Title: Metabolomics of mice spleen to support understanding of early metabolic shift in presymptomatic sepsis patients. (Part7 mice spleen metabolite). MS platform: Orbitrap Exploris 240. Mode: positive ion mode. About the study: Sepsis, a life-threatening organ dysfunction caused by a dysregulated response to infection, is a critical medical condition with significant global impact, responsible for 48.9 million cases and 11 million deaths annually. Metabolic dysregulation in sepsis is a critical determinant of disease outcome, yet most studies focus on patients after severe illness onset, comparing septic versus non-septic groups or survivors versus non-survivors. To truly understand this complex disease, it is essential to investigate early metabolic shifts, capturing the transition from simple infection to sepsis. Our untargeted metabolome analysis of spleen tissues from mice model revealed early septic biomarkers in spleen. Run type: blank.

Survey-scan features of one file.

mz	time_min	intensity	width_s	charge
114.066	12.50	5.6e4	10	-
518.813	12.51	7.6e4	26	-
549.507	12.51	6.5e4	6	-
469.329	12.51	6.4e4	8	-
431.777	12.51	5.9e4	5	-
366.373	12.51	5.8e4	7	-
422.804	12.51	5.8e4	9	-
88.039	12.51	5.8e4	11	-
143.070	12.52	7.8e4	31	-
337.272	12.52	6.4e4	13	-
130.123	12.52	6.2e4	5	-
185.154	12.52	4.9e4	7	-
297.082	12.53	7.3e4	5	-
297.242	12.53	7.0e4	27	-
489.315	12.53	6.7e4	3	-
156.102	12.53	6.4e4	5	-
477.302	12.53	6.2e4	3	-
268.227	12.54	6.8e4	6	-
112.039	12.54	6.7e4	5	-
587.868	12.54	6.5e4	9	-
257.248	12.54	6.1e4	14	-
143.107	12.55	7.8e4	20	-
142.086	12.55	6.9e4	30	-
719.703	12.55	6.7e4	20	-
313.177	12.55	6.7e4	13	-
760.578	12.56	8.4e4	8	-
601.374	12.56	8.2e4	28	-
595.372	12.56	7.4e4	11	-
700.261	12.56	7.1e4	14	-
313.310	12.56	6.0e4	10	-
326.147	12.56	5.4e4	3	-
96.044	12.58	6.4e4	9	-
158.962	12.58	6.2e4	6	-
99.080	12.59	7.6e4	67	-
716.553	12.60	1.5e5	12	-
246.178	12.60	5.9e4	8	-
200.165	12.61	8.8e4	8	-
269.211	12.61	8.0e4	93	-
397.272	12.61	6.5e4	8	-
106.086	12.61	5.6e4	8	-
114.055	12.61	5.5e4	7	-
141.001	12.61	5.3e4	7	-
87.084	12.63	1.9e5	18	-
670.232	12.63	7.0e4	8	-
684.203	12.63	6.8e4	23	-
73.969	12.63	6.5e4	7	-
445.288	12.63	5.8e4	5	-
237.148	12.63	4.8e4	7	-
546.488	12.64	9.0e4	29	-
423.275	12.64	5.0e4	9	-
168.102	12.65	6.8e4	27	-
144.102	12.65	5.8e4	20	-
480.374	12.65	5.6e4	4	-
470.811	12.65	5.5e4	9	-
135.080	12.65	5.3e4	5	-
672.526	12.66	2.2e5	12	1
255.158	12.66	8.2e4	65	-
152.969	12.66	5.9e4	6	-
355.286	12.66	5.7e4	9	-
507.793	12.67	8.9e4	116	-
125.032	12.67	8.8e4	106	-
237.185	12.67	8.6e4	81	-
97.101	12.67	7.1e4	54	-
631.393	12.67	6.8e4	4	-
112.039	12.67	6.7e4	9	-
402.358	12.67	5.7e4	5	-
522.753	12.67	5.6e4	6	-
335.279	12.67	4.5e4	7	-
380.337	12.69	8.7e4	30	-
257.267	12.69	5.6e4	6	-
319.284	12.70	6.7e4	13	-
193.159	12.70	5.6e4	4	-
106.086	12.70	5.6e4	5	-
719.704	12.70	5.2e4	3	-
628.499	12.71	3.2e5	12	1
347.125	12.71	8.2e4	47	-
272.258	12.71	8.2e4	30	-
213.185	12.71	7.7e4	24	-
565.855	12.71	7.5e4	10	-
244.227	12.71	6.7e4	18	-
206.988	12.71	6.3e4	7	-
503.799	12.71	5.9e4	4	-
246.178	12.71	5.8e4	3	-
513.416	12.71	5.3e4	5	-
211.094	12.71	4.8e4	7	-
369.384	12.72	7.5e4	21	-
532.710	12.72	7.2e4	12	-
114.066	12.72	7.0e4	7	-
184.133	12.72	6.2e4	10	-
352.160	12.72	5.7e4	5	-
804.489	12.73	1.1e5	14	-
415.211	12.73	8.3e4	43	-
587.868	12.73	7.9e4	5	-
328.012	12.73	6.0e4	10	-
172.170	12.74	6.9e4	35	-
700.262	12.74	6.4e4	5	-
114.055	12.74	5.3e4	5	-
75.100	12.75	7.1e4	8	-
158.962	12.75	6.4e4	5	-
180.102	12.76	6.1e4	7	-
